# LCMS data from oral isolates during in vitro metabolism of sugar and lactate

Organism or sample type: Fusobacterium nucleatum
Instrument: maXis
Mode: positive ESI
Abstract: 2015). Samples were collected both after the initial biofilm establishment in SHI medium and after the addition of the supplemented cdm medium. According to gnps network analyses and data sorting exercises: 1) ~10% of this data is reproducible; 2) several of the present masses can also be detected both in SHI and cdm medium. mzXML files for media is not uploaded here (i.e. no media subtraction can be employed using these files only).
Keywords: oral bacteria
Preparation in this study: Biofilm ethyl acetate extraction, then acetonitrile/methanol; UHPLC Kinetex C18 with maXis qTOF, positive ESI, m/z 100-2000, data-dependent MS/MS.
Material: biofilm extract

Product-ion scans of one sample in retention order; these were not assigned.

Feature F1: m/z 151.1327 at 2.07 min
135.103, 100.0; 151.130, 29.4
136.105, 24.9; 134.098, 20.8
132.003, 19.3; 106.007, 7.6
131.056, 7.6; 125.112, 7.3
94.067, 7.1; 108.080, 7.0
110.973, 6.6; 106.066, 6.1
149.040, 6.1; 118.981, 6.0
120.082, 5.7; 135.947, 5.1
149.106, 5.1; 135.055, 4.7

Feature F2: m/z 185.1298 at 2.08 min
185.127, 100.0; 140.105, 22.0
113.962, 20.3; 163.939, 17.4
97.967, 17.1; 145.930, 15.3
153.005, 14.0; 113.035, 13.9
157.137, 12.8; 164.076, 12.3
101.950, 11.7; 137.961, 11.0
121.043, 10.8; 128.985, 10.8
137.077, 10.8; 152.066, 10.8
159.970, 10.8; 112.113, 10.3

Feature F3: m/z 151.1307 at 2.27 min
134.096, 100.0; 135.105, 93.7
151.130, 53.5; 136.111, 41.7
104.010, 19.2; 116.023, 18.6
118.069, 18.6; 110.975, 18.3
133.007, 18.0; 120.080, 17.1
147.002, 17.1; 122.094, 16.8
108.081, 16.5; 132.001, 16.5
91.051, 15.0; 107.083, 14.4

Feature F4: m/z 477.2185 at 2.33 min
251.081, 100.0; 252.083, 31.5
267.046, 10.4; 132.005, 9.5
246.113, 9.4; 457.024, 8.9
247.088, 8.8; 331.130, 8.8
250.119, 8.6; 268.962, 8.4
284.921, 8.4; 224.034, 8.3
362.764, 8.3; 347.935, 7.8
376.917, 7.8; 200.138, 7.5
165.897, 7.4; 253.080, 7.4

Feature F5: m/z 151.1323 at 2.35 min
135.104, 100.0; 134.098, 62.9
120.080, 28.8; 151.131, 27.7
132.002, 22.6; 149.103, 17.7
106.068, 16.7; 110.013, 16.7
146.840, 14.8; 110.975, 14.5
99.089, 14.0; 136.102, 13.2
104.010, 12.1; 128.016, 11.0

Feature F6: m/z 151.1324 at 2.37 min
135.103, 100.0; 134.096, 49.9
136.108, 35.7; 151.131, 31.8
132.003, 11.7; 110.973, 11.5
99.014, 10.1; 110.007, 10.1
69.013, 9.9; 148.063, 8.9

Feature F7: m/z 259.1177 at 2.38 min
259.114, 100.0; 257.252, 14.1
166.947, 13.7; 123.115, 12.7
185.001, 12.7; 178.926, 12.5
139.116, 12.3; 233.129, 12.1
136.072, 11.9; 149.009, 11.9
170.060, 11.1; 187.974, 10.9
226.019, 10.9; 236.086, 10.7
161.985, 10.4; 241.904, 10.4
256.839, 10.4; 161.039, 10.2

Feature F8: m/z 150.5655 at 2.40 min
135.104, 100.0; 134.096, 37.0
132.002, 22.1; 136.107, 18.1
120.082, 15.1; 122.055, 8.7
130.055, 8.6; 121.048, 8.3
108.004, 8.0; 108.080, 7.9
116.047, 7.9; 91.050, 7.7
134.006, 7.3; 107.077, 7.2
128.984, 7.2; 143.021, 6.7
149.037, 6.7; 148.041, 6.5

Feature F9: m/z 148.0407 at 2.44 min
135.105, 100.0; 134.095, 54.4
148.039, 53.6; 132.004, 28.3
106.001, 22.5; 120.077, 16.7
122.094, 14.7; 107.009, 14.2
120.047, 14.2; 130.028, 12.8
134.946, 11.9; 124.022, 8.1
105.060, 7.5

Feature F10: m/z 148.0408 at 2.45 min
135.104, 100.0; 134.097, 25.0
124.011, 11.5; 106.009, 8.2
132.003, 8.1; 125.026, 8.0
136.074, 7.9; 120.080, 7.2
134.016, 7.1; 102.037, 5.6
110.967, 3.8

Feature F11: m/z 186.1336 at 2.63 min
140.107, 100.0; 157.133, 55.4
144.027, 43.9; 114.091, 34.9
146.056, 29.1; 154.035, 29.1
173.048, 29.1; 181.099, 25.9
132.056, 24.8; 152.037, 24.8
146.004, 24.1; 112.111, 23.7
135.027, 22.7; 137.042, 21.9
113.979, 21.6; 135.092, 21.6
149.052, 21.6; 114.952, 21.2

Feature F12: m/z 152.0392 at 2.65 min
150.128, 100.0; 135.103, 85.2
134.098, 29.2; 132.003, 10.5
137.040, 9.5; 120.080, 8.6
138.092, 8.3; 148.114, 8.3
110.009, 7.9; 144.046, 7.9
146.992, 7.9; 106.003, 7.7
123.086, 7.7; 108.082, 7.4
135.986, 7.3; 140.043, 6.5
136.109, 5.8; 103.050, 5.4

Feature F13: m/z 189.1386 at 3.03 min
177.055, 100.0; 168.048, 97.0
159.043, 44.6; 158.099, 19.3
172.038, 14.0; 150.036, 13.6
166.965, 13.6; 187.135, 13.4
144.084, 13.2; 134.060, 12.7
107.057, 12.3; 178.054, 12.1
111.078, 11.9; 128.140, 11.9
171.099, 11.9; 185.061, 11.7
143.998, 11.5; 119.035, 11.3

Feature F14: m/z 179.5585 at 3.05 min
168.050, 100.0; 137.047, 27.7
177.055, 25.4; 150.041, 16.5
159.043, 16.1; 154.053, 13.2
160.048, 13.2; 149.014, 12.6
152.058, 12.6; 144.001, 12.4
115.052, 12.2; 148.007, 12.2
121.063, 11.6; 158.965, 11.2
176.057, 11.2; 158.023, 10.5
128.043, 10.3; 146.057, 10.1

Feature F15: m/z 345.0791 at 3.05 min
317.079, 100.0; 299.069, 75.0
345.075, 29.0; 280.097, 27.4
283.105, 23.7; 285.146, 17.8
99.057, 16.9; 127.036, 16.0
271.042, 14.0; 335.091, 13.8
203.997, 13.4; 208.010, 13.4
125.991, 13.2; 177.049, 12.9
281.109, 12.9; 168.049, 12.7
186.931, 12.7; 246.866, 12.3

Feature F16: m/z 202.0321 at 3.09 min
136.062, 100.0; 148.060, 26.7
119.034, 14.0; 138.062, 8.5
156.082, 8.3; 182.086, 8.2
116.971, 7.8; 169.108, 7.8
161.047, 7.7; 168.010, 7.7
177.961, 7.5; 107.052, 7.2
135.944, 7.2; 185.036, 7.2
169.005, 7.1; 178.115, 7.1
148.019, 7.0; 158.970, 6.8

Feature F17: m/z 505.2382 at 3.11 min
313.108, 100.0; 331.115, 54.0
295.096, 51.9; 505.231, 43.4
285.112, 27.1; 249.093, 21.5
267.102, 18.9; 296.094, 16.6
332.117, 13.2; 303.120, 12.1
314.108, 11.4; 315.122, 10.3
286.114, 6.5; 495.247, 6.0
251.103, 5.9; 235.041, 5.8
209.019, 5.4; 370.097, 5.4

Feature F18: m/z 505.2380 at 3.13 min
313.105, 100.0; 295.094, 75.9
331.115, 53.3; 285.108, 52.8
267.101, 45.3; 303.125, 41.2
249.088, 23.2; 314.109, 19.2
293.207, 15.4; 251.104, 13.5
479.274, 13.3; 287.125, 12.3
465.143, 12.3; 461.258, 12.1
387.147, 11.8; 268.102, 11.4
296.098, 10.7; 193.132, 10.4

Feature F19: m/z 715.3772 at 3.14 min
313.107, 100.0; 505.226, 85.9
331.117, 63.4; 295.095, 50.7
524.242, 35.6; 523.242, 29.9
506.230, 28.0; 314.109, 27.8
333.124, 20.6; 434.048, 19.9
320.999, 19.0; 303.116, 18.1
313.205, 18.1; 630.704, 17.4
260.016, 15.3; 507.228, 15.3
131.006, 15.1; 506.509, 15.1

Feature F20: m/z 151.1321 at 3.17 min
135.103, 100.0; 134.097, 41.4
151.130, 29.8; 120.080, 29.0
136.105, 14.5; 132.008, 13.5
131.002, 7.4; 133.011, 7.1
123.015, 7.0; 91.057, 6.7
106.066, 6.6; 119.958, 6.0
105.052, 5.6; 124.020, 5.0
140.948, 5.0

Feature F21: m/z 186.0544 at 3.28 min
161.071, 100.0; 165.137, 83.0
125.050, 65.9; 184.086, 62.5
109.990, 48.9; 134.057, 47.2
166.143, 42.6; 152.066, 41.5
105.935, 39.2; 115.027, 39.2
145.937, 39.2; 146.062, 38.1
132.049, 37.5; 99.059, 36.9
113.981, 36.4; 133.064, 36.4
132.031, 35.8; 143.060, 35.8

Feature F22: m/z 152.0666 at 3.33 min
150.127, 100.0; 135.104, 57.5
134.095, 18.9; 136.103, 16.8
149.833, 10.7; 120.082, 10.1
105.068, 9.8; 118.071, 9.4
107.007, 9.3; 121.081, 9.1
150.014, 7.4; 122.095, 7.2
135.124, 6.9

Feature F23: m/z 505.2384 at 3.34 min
313.106, 100.0; 331.118, 72.9
295.094, 51.1; 285.111, 27.3
505.231, 26.2; 267.102, 25.1
249.090, 22.2; 303.123, 12.1
314.110, 11.9; 332.119, 7.0
304.124, 6.8; 296.101, 6.5
489.261, 6.4; 315.111, 5.6
490.255, 4.9; 333.112, 4.2
286.114, 3.9; 495.244, 3.6

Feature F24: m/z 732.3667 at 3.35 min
521.205, 100.0; 348.108, 96.3
540.231, 92.5; 522.219, 90.2
330.094, 77.0; 312.083, 76.9
329.078, 72.6; 311.070, 55.3
493.209, 46.0; 541.231, 39.5
523.211, 31.8; 285.093, 29.3
525.212, 28.7; 538.219, 26.7
519.215, 25.8; 495.207, 21.6
349.107, 20.5; 267.083, 18.6

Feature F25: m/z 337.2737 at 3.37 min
337.270, 100.0; 331.114, 88.5
285.111, 46.1; 295.096, 44.8
303.119, 39.4; 313.107, 37.4
332.116, 29.6; 267.100, 21.7
314.111, 17.0; 318.145, 15.6
245.003, 15.4; 127.980, 15.2
333.123, 14.8; 95.087, 14.6
165.121, 14.1; 248.153, 13.7
275.054, 13.5; 299.235, 13.0

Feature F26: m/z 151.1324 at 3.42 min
135.104, 100.0; 134.096, 37.0
151.131, 29.2; 136.108, 22.9
132.003, 18.1; 120.079, 12.9
135.152, 8.4; 111.011, 7.5
117.071, 7.2; 132.083, 7.2
128.992, 6.7; 134.942, 6.6
111.980, 6.3; 115.065, 6.3
124.068, 6.0; 131.004, 5.1
96.994, 4.7; 130.065, 4.4

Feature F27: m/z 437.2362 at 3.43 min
437.236, 100.0; 414.719, 10.0
417.272, 10.0; 194.014, 7.7
136.949, 7.1; 402.837, 7.0
177.860, 6.9; 211.075, 6.7
391.459, 6.6; 397.185, 6.4
154.070, 6.2; 274.988, 6.2
344.846, 6.1; 115.033, 5.9
402.205, 5.7; 420.751, 5.7
427.040, 5.5; 155.993, 5.0

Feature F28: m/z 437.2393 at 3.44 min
235.982, 100.0; 419.010, 90.3
185.012, 84.3; 409.253, 75.9
191.180, 74.7; 340.150, 73.5
393.983, 73.5; 223.087, 72.3
264.995, 72.3; 265.102, 67.5
211.145, 65.0; 150.126, 62.6
382.961, 62.6; 211.035, 61.4
354.926, 61.4; 381.879, 61.4
130.158, 60.2; 328.156, 60.2

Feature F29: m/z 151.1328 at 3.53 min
135.104, 100.0; 151.132, 24.9
136.106, 19.9; 134.095, 19.8
120.081, 17.9; 132.003, 9.8
108.016, 6.5; 103.059, 6.3
112.032, 6.0; 148.114, 6.0
121.043, 5.5; 148.039, 5.3
116.049, 4.9; 135.004, 4.8
110.011, 4.7; 135.027, 4.5
134.120, 4.4; 115.052, 4.3

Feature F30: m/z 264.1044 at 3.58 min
264.102, 100.0; 199.064, 11.2
172.111, 10.1; 160.048, 9.6
256.126, 7.3; 201.135, 6.7
217.002, 6.2; 151.049, 6.1
208.064, 6.1; 245.129, 5.6
249.035, 5.6; 217.073, 5.5
262.095, 5.5; 106.085, 5.5
213.988, 5.4; 245.196, 5.4
148.043, 5.3; 169.019, 5.2
